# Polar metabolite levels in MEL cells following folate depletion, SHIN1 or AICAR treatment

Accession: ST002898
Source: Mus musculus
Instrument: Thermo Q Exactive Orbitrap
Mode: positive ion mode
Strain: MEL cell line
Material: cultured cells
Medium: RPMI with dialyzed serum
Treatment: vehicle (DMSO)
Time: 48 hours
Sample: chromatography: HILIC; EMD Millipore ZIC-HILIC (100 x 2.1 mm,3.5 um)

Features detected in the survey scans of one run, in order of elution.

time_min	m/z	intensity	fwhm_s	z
17.37	154.045	3.1e5	462	-
17.40	203.223	6.1e5	96	-
17.40	143.040	4.1e5	202	-
17.52	165.087	1.0e6	30	-
17.52	250.051	3.3e5	11	-
17.60	140.972	4.2e5	24	-
17.64	130.958	1.0e6	7	-
17.64	180.964	3.2e5	40	-
17.64	128.914	2.8e5	9	-
17.67	234.077	1.8e6	37	-
17.67	128.948	1.1e6	7	-
17.67	128.947	3.7e5	17	-
17.67	186.944	2.9e5	37	-
17.67	112.112	2.9e5	110	-
17.67	202.922	2.8e5	40	-
17.67	166.975	2.4e5	23	-
17.69	484.896	2.8e5	30	-
17.69	128.941	2.4e5	18	-
17.74	128.960	1.7e6	24	-
17.74	128.961	6.6e5	24	-
17.74	128.963	4.7e5	20	-
17.76	234.929	5.8e5	7	-
17.76	128.992	4.7e5	11	-
17.76	625.788	3.2e5	4	-
17.79	128.949	1.6e6	13	-
17.79	519.840	7.9e5	13	-
17.79	655.331	2.7e5	7	-
17.79	539.848	9.9e5	15	-
17.81	435.856	1.3e6	15	1
17.81	643.839	1.2e6	14	-
17.81	727.821	9.4e5	17	-
17.81	623.830	9.2e5	16	-
17.81	528.857	9.1e5	13	-
17.81	749.803	7.7e5	17	-
17.81	561.829	6.4e5	14	-
17.81	656.803	6.2e5	11	-
17.81	413.860	5.9e5	14	-
17.81	590.857	5.5e5	17	-
17.81	655.833	5.3e5	17	-
17.81	864.786	4.8e5	17	-
17.81	855.767	4.7e5	7	-
17.81	274.898	4.2e5	4	-
17.81	950.740	4.1e5	17	-
17.81	274.926	4.1e5	18	-
17.81	729.793	4.0e5	17	-
17.81	360.878	4.4e5	13	-
17.83	822.795	2.0e6	20	1
17.83	212.936	1.7e6	27	-
17.83	800.813	1.5e6	20	-
17.83	581.839	1.5e6	16	-
17.83	804.759	1.3e6	18	-
17.83	541.820	1.2e6	12	1
17.83	665.821	1.2e6	14	-
17.83	610.866	1.1e6	23	-
17.83	698.766	1.1e6	20	-
17.83	601.848	1.1e6	20	-
17.83	685.830	1.0e6	18	-
17.83	447.850	1.0e6	20	-
17.83	696.821	9.9e5	18	-
17.83	393.864	9.4e5	14	-
17.83	707.812	8.9e5	16	-
17.83	634.820	8.7e5	16	-
17.83	844.776	8.5e5	16	-
17.83	550.839	8.5e5	18	-
17.83	559.856	7.7e5	16	-
17.83	968.777	6.6e5	16	-
17.83	605.793	6.5e5	16	-
17.83	212.033	6.4e5	24	-
17.83	718.803	6.2e5	17	-
17.83	833.786	6.1e5	16	-
17.83	455.865	5.9e5	13	-
17.83	758.821	5.7e5	17	-
17.83	645.812	5.2e5	13	-
17.83	477.847	5.2e5	13	-
17.83	382.879	5.2e5	18	-
17.83	771.785	4.5e5	11	-
17.83	509.851	3.6e5	14	-
17.83	717.833	3.4e5	18	-
17.83	475.874	3.0e5	4	-
17.83	340.861	3.0e5	17	-
17.83	274.923	3.0e5	18	-
17.83	711.757	2.9e5	14	-
17.83	866.725	2.9e5	10	-
17.83	728.323	2.6e5	13	-
17.83	444.874	2.5e5	16	-
17.83	793.766	2.5e5	7	-
17.84	448.851	5.5e5	17	-
17.86	420.867	2.1e6	20	-
17.86	354.895	2.0e6	20	-
17.86	764.739	1.4e6	17	-
17.86	358.918	1.1e6	22	-
17.86	928.760	9.9e5	16	-
17.86	612.838	9.7e5	20	-
17.86	826.740	9.2e5	17	-
17.86	342.886	8.5e5	21	-
17.86	791.794	7.6e5	16	-
17.86	425.868	6.3e5	20	1
17.86	853.795	5.8e5	17	-
17.86	990.760	5.8e5	14	-
17.86	466.842	5.5e5	17	1
17.86	625.787	5.2e5	6	-
17.86	895.786	5.1e5	13	-
17.86	687.803	4.9e5	16	-
17.86	667.793	4.7e5	14	-
17.86	954.686	4.2e5	18	-
17.86	866.759	4.0e5	13	-
17.86	886.766	3.7e5	11	-
17.86	170.950	3.7e5	26	-
17.86	740.784	3.6e5	13	-
17.86	709.784	3.4e5	13	-
17.86	442.901	3.2e5	21	-
17.86	870.703	3.1e5	17	-
17.86	907.778	2.6e5	11	-
17.86	499.829	7.0e5	13	-
17.88	235.921	2.2e6	28	-
17.88	275.914	1.9e6	23	-
17.88	720.776	1.8e6	20	-
17.88	398.885	1.2e6	18	-
17.88	742.758	9.1e5	18	-
17.88	769.813	8.5e5	18	-
17.88	811.804	7.4e5	13	-
17.88	802.785	5.0e5	13	-
17.88	583.811	4.9e5	13	-
17.88	842.803	3.6e5	14	-
17.88	824.767	3.6e5	9	-
17.88	615.814	3.5e5	18	-
17.88	602.350	3.2e5	10	-
17.88	948.767	2.9e5	16	-
17.88	937.777	2.7e5	16	-
17.88	413.267	2.6e5	21	-
17.88	897.756	2.5e5	13	-
17.88	656.833	2.5e5	13	-
17.90	128.949	2.1e6	11	-
17.90	782.776	1.6e6	17	-
17.90	760.794	1.5e6	17	-
17.90	884.795	1.2e6	17	-
17.90	694.848	1.1e6	20	-
17.90	780.803	8.0e5	14	-
17.90	234.906	7.1e5	26	-
17.90	778.830	5.8e5	18	-
17.90	917.768	4.3e5	14	-
17.90	813.777	3.5e5	16	-
17.90	517.865	3.0e5	14	-
17.90	939.749	3.0e5	10	-
17.90	168.939	2.9e5	26	-
17.90	762.766	2.9e5	11	-
17.90	102.974	2.8e5	18	-
17.90	91.716	2.8e5	20	-
17.90	506.874	2.4e5	7	-
17.91	527.887	3.0e5	22	-
17.91	298.923	2.4e5	7	-
17.93	130.958	2.1e6	26	-
17.93	906.777	1.5e6	18	-
17.93	236.922	1.3e6	24	-
17.93	276.915	1.2e6	23	-
17.93	381.878	9.6e5	20	-
17.93	319.904	8.2e5	20	-
17.93	497.856	7.8e5	16	-
17.93	674.839	7.6e5	16	-
17.93	466.857	7.5e5	16	-
17.93	128.993	7.1e5	16	-
17.93	234.930	6.5e5	9	-
17.93	234.908	6.3e5	21	-
17.93	875.776	6.0e5	14	-
17.93	603.821	5.7e5	20	-
17.93	413.874	5.3e5	9	-
17.93	932.704	3.8e5	20	-
17.93	593.833	3.7e5	18	-
17.93	320.904	3.7e5	25	-
17.93	404.887	3.6e5	21	-
17.93	464.857	3.2e5	21	-
17.93	531.833	3.0e5	13	1
17.93	572.852	3.0e5	7	-
17.93	959.758	2.7e5	7	-
17.93	308.886	2.7e5	10	-
17.93	466.888	2.4e5	4	-
17.93	822.743	2.4e5	7	-
17.93	286.928	2.4e5	23	-
17.95	128.949	1.5e6	6	-
17.95	169.950	4.9e5	23	-
17.95	848.722	3.2e5	6	-
17.95	910.722	2.9e5	18	-
17.95	757.789	2.9e5	11	-
17.95	642.807	2.6e5	10	-
17.95	777.799	2.5e5	13	-
17.98	620.825	3.4e5	13	-
17.98	474.843	2.7e5	9	-
17.98	128.967	2.7e5	10	-
18.00	746.799	3.1e5	11	-
18.02	608.777	8.0e5	16	-
18.02	704.808	3.9e5	9	-
18.02	589.826	3.8e5	10	-
18.02	651.826	3.7e5	13	-
18.02	549.807	3.0e5	10	-
18.02	516.834	2.9e5	7	-
18.02	799.782	2.5e5	11	-
18.02	830.782	2.4e5	13	-
18.02	726.790	2.4e5	7	-
18.05	673.807	3.1e5	13	-
18.05	547.834	3.1e5	10	-
